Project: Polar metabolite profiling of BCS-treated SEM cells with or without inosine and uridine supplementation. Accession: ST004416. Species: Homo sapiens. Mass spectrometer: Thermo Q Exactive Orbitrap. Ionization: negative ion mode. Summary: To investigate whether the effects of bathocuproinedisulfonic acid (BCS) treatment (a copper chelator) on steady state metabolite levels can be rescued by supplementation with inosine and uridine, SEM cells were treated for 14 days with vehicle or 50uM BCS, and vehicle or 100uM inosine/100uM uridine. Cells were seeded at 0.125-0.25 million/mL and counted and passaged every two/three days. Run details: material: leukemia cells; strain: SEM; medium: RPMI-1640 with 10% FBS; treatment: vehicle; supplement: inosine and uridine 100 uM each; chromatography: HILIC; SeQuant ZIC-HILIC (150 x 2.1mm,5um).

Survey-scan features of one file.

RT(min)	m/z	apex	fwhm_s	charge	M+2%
9.06	447.991	1.2e5	8	-	-
9.08	164.058	9.5e5	25	-	-
9.08	529.085	3.9e5	12	1	-
9.08	511.074	3.6e5	16	-	-
9.08	147.025	2.4e5	9	-	-
9.08	175.051	1.8e5	8	-	-
9.08	513.090	1.7e5	7	-	-
9.08	199.025	1.6e5	12	-	-
9.08	345.023	1.6e5	8	-	-
9.08	115.041	1.4e5	22	-	-
9.08	334.046	1.3e5	13	-	-
9.10	275.041	8.0e5	33	-	-
9.10	628.058	2.5e5	18	-	-
9.10	178.993	1.8e5	39	-	-
9.10	266.060	1.4e5	13	-	-
9.10	242.013	1.4e5	20	-	-
9.10	333.027	1.2e5	20	-	-
9.10	355.052	1.0e5	13	-	-
9.12	83.014	1.5e6	5	-	-
9.12	129.015	2.6e5	12	-	-
9.12	364.057	1.9e5	25	-	-
9.12	289.020	1.1e5	17	-	-
9.14	386.066	1.4e6	51	-	-
9.14	143.000	1.1e6	42	-	-
9.14	340.060	8.0e5	16	1	-
9.14	541.085	2.7e5	32	-	-
9.14	820.087	1.7e5	10	-	-
9.14	258.038	1.7e5	12	-	-
9.14	383.065	1.6e5	5	-	-
9.14	410.959	1.2e5	17	-	-
9.14	171.140	9.6e4	9	-	-
9.15	365.053	6.9e5	16	1	-
9.15	613.142	3.4e5	17	-	-
9.15	559.097	2.8e5	14	-	-
9.15	202.073	2.2e5	22	-	-
9.15	312.172	1.2e5	10	-	-
9.15	521.059	1.2e5	12	-	-
9.17	71.014	1.6e6	18	-	-
9.17	147.025	4.4e5	12	-	-
9.17	583.025	2.3e5	15	-	-
9.17	168.992	1.8e5	16	-	-
9.17	359.062	1.7e5	29	-	-
9.17	129.031	1.7e5	29	-	-
9.17	85.004	1.6e5	18	-	-
9.17	238.979	1.4e5	9	-	-
9.19	361.017	4.3e5	13	-	-
9.19	586.992	3.6e5	20	-	-
9.19	601.035	2.4e5	9	-	-
9.19	86.025	1.7e5	46	-	-
9.19	326.188	1.5e5	65	-	-
9.19	113.007	1.4e5	22	-	-
9.19	406.992	1.1e5	22	-	-
9.21	183.972	4.3e5	27	-	-
9.21	428.950	3.8e5	24	-	-
9.21	461.024	2.7e5	15	-	-
9.21	481.039	2.5e5	10	-	-
9.21	129.060	2.3e5	18	-	-
9.21	409.014	1.9e5	10	-	-
9.21	87.030	1.4e5	17	-	-
9.21	503.981	1.3e5	17	-	-
9.21	209.111	1.1e5	8	-	-
9.21	422.003	1.1e5	12	-	-
9.21	115.078	8.4e4	15	-	-
9.23	75.009	1.6e6	5	-	-
9.23	405.029	4.9e5	24	-	-
9.23	227.961	4.5e5	28	-	-
9.23	281.028	3.1e5	23	-	-
9.23	191.089	3.1e5	21	-	-
9.23	147.078	2.8e5	25	-	-
9.23	89.013	2.5e5	21	-	-
9.23	377.033	1.6e5	15	-	-
9.23	439.012	1.5e5	13	-	-
9.23	392.096	1.0e5	12	-	-
9.25	443.014	1.2e6	20	-	-
9.25	217.016	9.1e5	23	-	-
9.25	505.064	5.9e5	48	-	-
9.25	87.006	5.0e5	18	-	-
9.25	755.079	3.3e5	15	-	-
9.25	146.984	2.8e5	15	-	-
9.25	213.002	2.6e5	36	-	-
9.25	174.965	2.4e5	10	-	-
9.25	128.982	2.2e5	17	-	-
9.25	539.001	2.2e5	21	-	-
9.25	297.153	2.1e5	44	-	-
9.25	382.965	1.9e5	39	-	-
9.25	191.035	1.8e5	8	-	-
9.25	351.094	1.7e5	16	-	-
9.25	86.987	1.2e5	12	-	-
9.25	185.113	1.1e5	15	-	-
9.27	152.982	8.8e5	35	-	-
9.27	291.083	5.6e5	17	-	-
9.27	343.028	4.8e5	21	-	-
9.27	361.039	3.6e5	20	-	-
9.27	190.951	3.0e5	15	-	-
9.27	216.020	2.9e5	25	-	-
9.27	86.033	2.7e5	28	-	-
9.27	383.066	2.1e5	9	-	-
9.27	585.076	2.0e5	17	-	-
9.27	301.018	1.7e5	12	-	-
9.27	343.077	1.5e5	23	-	-
9.27	401.085	1.0e5	8	-	-
9.27	148.995	1.0e5	27	-	-
9.29	131.000	1.1e6	22	-	-
9.29	441.050	9.7e5	20	1	-
9.29	601.070	4.1e5	16	-	-
9.29	231.051	3.9e5	16	-	-
9.29	583.060	2.4e5	13	-	-
9.29	175.088	2.1e5	7	-	-
9.29	374.086	2.0e5	17	-	-
9.29	487.020	1.8e5	24	-	-
9.29	299.038	1.8e5	18	-	-
9.29	566.114	1.7e5	16	-	-
9.29	483.080	1.2e5	6	-	-
9.29	421.002	1.2e5	10	-	-
9.29	177.005	1.2e5	7	-	-
9.29	142.016	1.1e5	36	-	-
9.31	425.003	1.7e6	18	1	-
9.31	599.020	6.9e5	12	-	-
9.31	502.980	5.1e5	20	-	-
9.31	520.990	4.4e5	17	-	-
9.31	635.042	3.8e5	18	-	-
9.31	208.047	3.8e5	22	-	-
9.31	91.022	2.3e5	9	-	-
9.31	444.016	2.2e5	18	-	-
9.31	84.009	1.5e5	41	-	-
9.31	156.014	1.4e5	9	-	-
9.33	105.020	1.7e6	7	-	-
9.33	423.039	1.0e6	22	-	-
9.33	617.032	6.9e5	14	1	23
9.33	584.124	2.4e5	20	-	-
9.33	505.031	2.3e5	23	-	-
9.33	251.018	2.2e5	15	-	-
9.33	128.000	1.9e5	40	-	-
9.33	148.038	1.7e5	20	-	-
9.35	73.029	6.1e5	31	-	-
9.35	129.016	5.7e5	21	-	-
9.35	423.058	4.2e5	15	-	-
9.35	409.014	2.6e5	9	-	-
9.35	619.083	2.3e5	12	-	-
9.35	218.031	2.0e5	33	-	-
9.35	173.027	1.9e5	18	-	-
9.35	247.031	1.8e5	16	-	-
9.35	168.955	1.6e5	25	-	-
9.35	129.031	1.5e5	17	-	-
9.35	283.067	1.2e5	23	-	-
9.35	263.017	1.2e5	16	-	-
9.35	605.003	1.1e5	10	-	-
9.35	317.049	1.1e5	9	-	-
9.35	199.026	8.9e4	41	-	-
9.37	191.013	5.5e5	24	-	-
9.37	129.016	3.3e5	23	-	-
9.37	205.000	2.7e5	24	-	-
9.37	207.052	2.6e5	42	-	-
9.37	118.024	2.0e5	25	-	-
9.37	281.052	1.7e5	20	-	-
9.37	442.001	1.4e5	15	-	-
9.37	199.171	1.2e5	51	-	-
9.39	110.026	8.1e5	99	-	-
9.39	441.068	5.4e5	20	-	-
9.39	396.971	2.2e5	10	-	-
9.39	440.073	1.7e5	12	-	-
9.39	129.040	1.5e5	42	-	-
9.39	183.031	1.3e5	20	-	-
9.39	227.202	1.3e5	36	-	-
9.39	250.987	1.1e5	9	-	-
9.40	294.994	2.1e5	30	-	-
9.40	633.027	2.1e5	10	-	-
9.40	199.991	1.2e5	38	-	-
9.40	424.055	1.2e5	12	-	-
9.40	346.057	8.3e4	10	-	-
9.42	615.016	2.3e5	9	-	-
9.42	368.008	1.8e5	13	-	-
9.42	149.029	1.7e5	13	-	-
9.42	81.046	1.1e5	29	-	-
9.42	111.021	1.0e5	22	-	-
9.42	157.088	7.8e4	15	-	-
9.44	455.085	3.1e5	10	-	-
9.44	251.041	2.5e5	25	-	-
9.44	459.008	1.8e5	7	-	-
9.44	186.954	1.5e5	13	-	-
9.44	135.034	1.2e5	14	-	-
9.44	381.005	1.1e5	19	-	-
9.44	90.028	6.5e4	20	-	-
9.46	417.052	9.4e5	15	1	-
9.46	440.998	8.1e5	14	-	-
9.46	119.000	3.0e5	18	-	-
9.46	189.022	2.9e5	17	-	-
9.46	536.985	1.5e5	6	-	-
9.46	238.979	1.3e5	42	-	-
9.46	131.027	1.3e5	17	-	-
9.46	377.072	1.1e5	34	-	-
9.46	533.205	8.1e4	13	-	-
9.48	399.042	1.3e6	14	1	-
9.48	415.036	1.2e6	12	1	-
9.48	233.011	4.1e5	16	-	-
9.48	372.003	3.7e5	21	-	-
9.48	518.975	2.4e5	15	-	-
9.48	439.034	1.9e5	15	-	-
9.48	232.015	1.7e5	19	-	-
9.48	304.982	1.5e5	12	-	-
9.48	426.069	1.3e5	20	-	-
9.48	391.088	1.1e5	9	-	-
9.48	193.009	1.0e5	9	-	-
9.48	438.983	9.5e4	7	-	-
9.48	383.062	8.8e4	7	-	-
9.50	437.019	2.9e5	14	-	-
9.50	602.987	2.5e5	15	-	-
9.50	200.998	2.4e5	140	-	-
9.50	422.987	2.0e5	12	-	-
9.50	191.091	1.4e5	12	-	-
9.50	94.030	1.1e5	15	-	-
9.50	440.073	1.1e5	22	-	-
9.52	421.024	4.1e5	20	-	-
9.52	366.068	1.6e5	31	-	-
9.52	163.033	1.5e5	8	-	-
9.52	459.002	1.4e5	9	-	-
9.52	336.327	9.5e4	22	-	-
9.52	115.078	8.4e4	15	-	-
9.52	131.016	8.3e4	8	-	-
9.52	93.035	7.6e4	5	-	-
9.54	116.984	1.5e5	31	-	-
9.54	312.172	1.4e5	9	-	-
9.54	454.090	1.2e5	21	-	-
9.56	100.040	5.6e5	43	-	-
9.56	147.025	2.5e5	9	-	-
9.56	129.017	2.2e5	6	-	-
9.56	531.084	9.9e4	17	-	-
9.56	115.041	9.8e4	12	-	-
9.56	469.083	9.4e4	12	-	-
9.58	103.004	1.0e6	15	-	-
9.58	116.037	2.3e5	41	-	-
9.58	291.036	1.7e5	26	-	-
9.58	184.980	1.5e5	67	-	-
9.58	285.025	1.2e5	29	-	-
9.58	202.008	1.2e5	13	-	-
9.58	155.019	1.1e5	10	-	-
9.58	395.083	1.0e5	30	-	-
9.58	134.026	1.0e5	9	-	-
9.58	114.057	9.1e4	21	-	-
9.58	504.068	8.8e4	14	-	-
9.60	88.988	9.7e5	25	-	-
9.60	175.018	7.4e5	7	-	-
9.60	135.058	4.3e5	5	-	-
9.60	100.986	2.3e5	21	-	-
9.60	174.965	2.0e5	9	-	-
9.60	76.012	2.0e5	7	-	-
9.60	145.063	1.8e5	9	-	-
9.60	201.022	1.7e5	21	-	-
9.60	246.975	1.4e5	16	-	-
9.60	203.021	1.4e5	13	-	-
9.60	350.975	1.3e5	43	-	-
9.60	202.036	1.3e5	25	-	-
9.60	171.989	9.4e4	31	-	-
9.60	211.002	9.2e4	10	-	-
9.60	555.065	8.8e4	16	-	-
9.62	259.022	3.0e5	15	-	-
9.62	171.140	9.0e4	13	-	-
9.64	381.048	1.4e6	29	1	-
9.64	335.043	1.4e6	7	1	-
9.64	201.005	1.2e6	23	-	-
9.64	353.053	5.5e5	9	-	-
9.64	175.020	4.7e5	6	-	-
9.64	197.008	4.6e5	9	-	-
9.64	302.052	4.3e5	8	-	-
9.64	362.041	4.0e5	37	-	-
9.64	320.062	3.8e5	9	-	-
9.64	380.052	3.8e5	21	-	-
9.64	175.036	3.6e5	9	-	-
9.64	319.048	3.5e5	13	-	-
9.64	294.083	3.5e5	8	-	-
9.64	334.047	3.4e5	8	-	-
9.64	98.025	3.2e5	13	-	-
9.64	364.041	2.6e5	9	-	-
9.64	279.036	2.6e5	23	-	-
9.64	276.072	2.5e5	12	-	-
9.64	383.065	1.8e5	15	-	-
9.64	352.058	1.7e5	10	-	-
9.64	349.041	1.6e5	21	-	-
9.64	278.998	1.5e5	29	-	-
9.64	205.036	1.4e5	24	-	-
9.64	363.056	1.2e5	14	-	-
9.64	228.052	1.1e5	12	-	-
9.64	247.967	8.6e4	8	-	-
9.66	245.971	1.6e6	19	-	-
9.66	333.059	5.3e5	14	-	-
9.66	407.082	2.4e5	27	-	-
9.66	453.993	1.7e5	14	-	-
9.66	157.015	1.5e5	8	-	-
9.66	515.088	1.1e5	20	-	-
9.66	431.083	1.1e5	17	-	-
9.66	359.026	7.0e4	23	-	-
9.67	394.991	1.1e5	14	-	-
9.67	194.998	1.0e5	12	-	-
9.67	405.048	7.2e4	16	-	-
9.69	154.982	1.8e5	43	-	-
9.69	533.099	7.4e4	17	-	-
9.71	106.024	3.0e5	17	-	-
9.71	212.998	1.1e5	14	-	-
9.71	197.997	9.7e4	19	-	-
9.71	368.966	8.7e4	28	-	-
9.73	83.014	7.4e5	14	-	-
9.73	410.987	1.6e5	13	-	-
9.73	367.973	1.5e5	35	-	-
9.73	379.021	1.5e5	12	-	-
9.75	394.031	1.4e6	14	-	-
9.75	376.021	1.3e6	15	-	-
9.75	332.031	8.0e5	12	-	-
9.75	369.031	3.4e5	13	-	-
9.75	309.046	3.0e5	21	-	-
9.75	203.001	1.9e5	14	-	-
9.75	387.042	1.5e5	13	-	-
9.75	289.037	1.1e5	8	-	-
9.75	366.998	1.0e5	12	-	-
9.75	261.042	9.5e4	8	-	-
9.77	348.026	9.4e5	16	-	-
9.77	350.041	9.4e5	12	-	-
9.77	337.041	8.7e5	19	1	-
9.77	275.021	6.7e5	9	-	-
9.77	318.015	5.6e5	10	-	-
9.77	293.051	3.3e5	27	-	-
9.77	125.026	2.2e5	28	-	-
9.77	159.012	1.6e5	12	-	-
9.77	119.018	1.4e5	9	-	-
9.77	131.017	1.2e5	19	-	-
9.77	437.074	1.0e5	15	-	-
9.77	288.975	8.5e4	16	-	-
9.77	124.989	7.0e4	8	-	-
9.77	99.020	5.8e4	9	-	-
9.79	305.032	4.3e5	13	-	-
9.79	137.029	2.3e5	13	-	-
9.79	116.008	1.9e5	33	-	-
9.79	274.025	1.8e5	9	-	-
9.79	279.072	1.7e5	19	-	-
9.79	463.072	1.7e5	15	-	-
9.79	549.091	1.4e5	20	-	-
9.79	136.005	1.4e5	38	-	-
9.79	365.018	1.2e5	12	-	-
9.79	247.027	1.2e5	10	-	-
9.79	101.061	1.1e5	12	-	-
9.79	321.063	1.1e5	6	-	-
9.79	417.067	7.9e4	13	-	-
9.79	379.965	7.7e4	16	-	-
9.81	273.073	3.3e5	13	-	-
9.81	324.065	2.0e5	44	-	-
9.81	397.079	1.3e5	10	-	-
9.81	221.067	1.2e5	16	-	-
9.81	407.063	1.2e5	15	-	-
9.81	509.059	1.0e5	14	-	-
9.81	333.044	6.6e4	7	-	-
9.83	161.047	1.1e6	17	-	-
9.83	378.020	6.2e5	15	-	-
9.83	362.005	4.2e5	12	-	-
9.83	321.027	2.8e5	19	-	-
9.83	239.078	2.4e5	15	-	-
9.83	345.058	2.3e5	13	-	-
9.83	395.016	2.2e5	14	-	-
9.83	359.006	2.1e5	6	-	-
9.83	201.038	2.0e5	12	-	-
9.83	198.987	2.0e5	28	-	-
9.83	463.053	1.5e5	19	-	-
9.83	307.030	1.2e5	13	-	-
9.83	507.043	1.1e5	9	-	-
9.83	315.016	1.1e5	10	-	-
9.83	483.080	1.0e5	14	-	-
9.83	364.057	9.7e4	7	-	-
9.83	132.975	9.1e4	9	-	-
9.83	231.051	8.2e4	11	-	-
9.83	436.080	8.2e4	8	-	-
9.83	168.031	8.0e4	9	-	-
9.83	291.017	7.4e4	6	-	-
9.83	572.977	6.8e4	14	-	-
9.83	181.993	6.4e4	8	-	-
9.85	317.032	9.9e5	13	-	-
9.85	168.992	6.1e5	12	-	-
9.85	360.026	5.4e5	16	-	-
9.85	316.036	2.6e5	12	-	-
9.85	373.022	2.5e5	9	-	-
9.85	187.026	1.8e5	27	-	-
9.85	511.074	1.5e5	36	-	-
9.85	451.053	1.4e5	10	-	-
9.85	465.088	1.2e5	12	-	-
9.85	198.005	1.1e5	26	-	-
9.85	564.963	1.1e5	8	-	-
9.85	243.062	8.9e4	12	-	-
9.85	133.056	7.9e4	7	-	-
9.85	422.038	7.9e4	7	-	-
9.87	365.036	1.2e6	13	1	-
9.87	379.068	4.6e5	22	-	-
9.87	467.085	2.6e5	16	-	-
9.87	172.959	2.0e5	7	-	-
9.87	319.031	1.9e5	12	-	-
9.87	78.959	1.9e5	29	-	-
9.87	465.069	1.5e5	16	-	-
9.87	579.101	1.1e5	16	-	-
9.87	458.902	1.1e5	9	-	-
9.87	215.033	1.0e5	12	-	-
9.87	82.030	6.9e4	6	-	-
9.89	321.046	1.2e6	14	1	-
9.89	303.036	7.6e5	22	1	-
9.89	578.960	4.7e5	24	1	-
